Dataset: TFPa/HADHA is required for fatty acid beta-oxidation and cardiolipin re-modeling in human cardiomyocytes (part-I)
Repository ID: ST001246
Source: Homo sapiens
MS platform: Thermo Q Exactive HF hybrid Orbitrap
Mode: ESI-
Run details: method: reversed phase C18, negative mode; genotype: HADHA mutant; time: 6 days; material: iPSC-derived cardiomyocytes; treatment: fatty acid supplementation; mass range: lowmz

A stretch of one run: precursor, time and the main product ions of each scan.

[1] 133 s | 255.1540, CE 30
255.2976/1|255.2329/100

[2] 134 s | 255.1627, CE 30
255.2964/1|255.2836/1|255.2328/100|255.1512/1

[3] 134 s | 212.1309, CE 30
156.0115/19|148.1121/100|146.0964/48|141.0004/30|136.0426/22|92.0493/31

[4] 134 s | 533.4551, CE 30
533.4556/45|255.2329/100

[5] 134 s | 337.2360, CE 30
337.2362/20|255.2329/100

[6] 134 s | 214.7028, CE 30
182.8594/9|149.1155/100|148.1115/11|147.0996/42|142.9957/17|140.9878/9|127.0293/10|92.0489/15

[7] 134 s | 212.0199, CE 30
156.0114/22|148.1121/100|146.0964/49|141.0006/29|136.0426/21|134.0269/7|92.0493/29

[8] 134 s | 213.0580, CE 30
157.0149/13|156.0119/8|149.1156/100|148.1126/9|147.0999/44|142.0041/16|141.0002/12|137.0466/8|136.0426/12|93.0526/15|92.0495/11

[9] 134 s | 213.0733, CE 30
157.0147/11|156.0114/8|149.1156/100|148.1123/9|147.1001/44|142.0037/15|141.0006/13|137.0463/9|136.0428/14|93.0526/16|92.0491/13

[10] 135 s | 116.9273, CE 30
116.9272/100|99.9245/24|90.0083/3

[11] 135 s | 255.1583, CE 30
255.3167/1|255.2328/100|255.1680/1

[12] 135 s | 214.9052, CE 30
182.8591/16|172.0615/12|159.0115/9|158.0077/11|149.1157/100|147.0995/33|143.9995/12|138.0381/9|93.0525/17|92.0495/9

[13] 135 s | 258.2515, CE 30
258.2518/100|215.2182/1

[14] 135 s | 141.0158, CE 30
114.0095/100

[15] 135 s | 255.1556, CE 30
255.3165/1|255.2329/100|255.1684/1

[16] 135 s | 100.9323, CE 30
100.9324/100|84.0992/1

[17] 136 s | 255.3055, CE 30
255.3151/1|255.2328/100|255.1821/1|255.1690/1

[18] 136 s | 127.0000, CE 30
90.9294/100|87.6402/92|77.4490/92

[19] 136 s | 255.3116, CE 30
255.2961/1|255.2836/1|255.2329/100|255.1686/1|255.1517/1

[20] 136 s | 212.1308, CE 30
156.0115/20|148.1121/100|146.0964/43|141.0004/30|136.0428/22|134.0270/7|92.0493/34

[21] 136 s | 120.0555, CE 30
120.0554/100|97.9750/4

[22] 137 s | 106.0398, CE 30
106.0398/100|100.0608/2|85.1073/2|83.8921/2|76.0485/2

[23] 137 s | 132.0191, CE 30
91.0285/58|77.0226/19|77.0133/100

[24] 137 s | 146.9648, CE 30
136.1632/76|135.8481/74|130.8830/90|127.9228/82|116.1274/92|109.9122/87|108.9152/100|107.1233/78|104.0167/93|103.1108/73|100.8512/87|84.9001/89|78.0853/89|73.9189/93

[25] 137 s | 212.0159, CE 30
212.0132/7|156.0112/17|148.1121/100|146.0966/42|141.0003/29|136.0426/21|92.0492/27

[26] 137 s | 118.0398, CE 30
118.0397/100|100.9245/18|91.0288/56

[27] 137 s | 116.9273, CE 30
116.9272/100|99.9246/24|90.0085/4

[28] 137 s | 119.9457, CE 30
82.5134/100

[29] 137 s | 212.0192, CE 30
156.0115/20|148.1122/100|146.0965/45|141.0005/25|136.0427/22|92.0493/29

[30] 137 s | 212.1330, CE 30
212.1369/9|156.0115/19|148.1121/100|146.0963/47|141.0004/31|136.0426/20|92.0493/31

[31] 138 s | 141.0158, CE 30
141.0196/100|125.0891/20|118.0858/18|114.0088/19|103.9696/17|84.0441/18|71.9796/19

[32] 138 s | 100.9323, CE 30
100.9323/100|76.8501/1

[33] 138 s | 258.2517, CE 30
258.2518/100

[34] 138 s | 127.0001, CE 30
95.8490/100|90.0047/84

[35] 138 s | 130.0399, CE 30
130.0399/100|90.4518/9|89.0134/49|87.0274/9|78.6336/9|75.1332/8|70.5174/10

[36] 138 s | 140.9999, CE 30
138.1100/91|117.1055/100|98.9225/93

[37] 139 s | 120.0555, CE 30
120.0554/100|106.1446/4|92.0254/5|70.9763/5

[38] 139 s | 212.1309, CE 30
156.0117/20|148.1121/100|146.0965/49|141.0004/30|136.0428/25|134.0268/6|92.0493/29

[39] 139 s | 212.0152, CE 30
156.0116/20|148.1121/100|146.0965/44|141.0005/29|136.0424/21|134.0270/6|92.0493/29

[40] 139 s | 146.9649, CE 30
136.2106/100|75.0577/100

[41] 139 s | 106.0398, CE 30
106.0398/100|73.5587/3|71.6502/2

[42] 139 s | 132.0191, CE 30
91.0289/45|77.0133/100

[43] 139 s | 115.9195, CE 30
115.9198/87|91.4613/15|89.0134/100|84.1613/16

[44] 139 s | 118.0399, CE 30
118.0401/100|100.9246/10|91.0287/50

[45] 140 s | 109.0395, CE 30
109.0395/100|82.0286/37

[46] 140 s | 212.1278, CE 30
156.0115/21|148.1121/100|146.0964/47|141.0004/31|136.0427/23|134.0269/6|92.0493/26

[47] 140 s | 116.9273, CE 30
116.9272/100|99.9246/21|92.8811/1|90.0084/3|89.0127/1

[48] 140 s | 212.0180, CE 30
156.0117/20|148.1122/100|146.0966/41|141.0003/25|136.0427/19|134.0269/6|92.0493/26

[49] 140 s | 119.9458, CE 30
106.1880/67|104.4733/68|98.8344/81|97.5390/81|79.0289/100

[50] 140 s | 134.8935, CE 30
134.8936/100|120.6103/2|116.1292/2|91.8325/2

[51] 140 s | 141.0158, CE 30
141.0191/100|120.0628/23|100.1900/23|98.5237/23
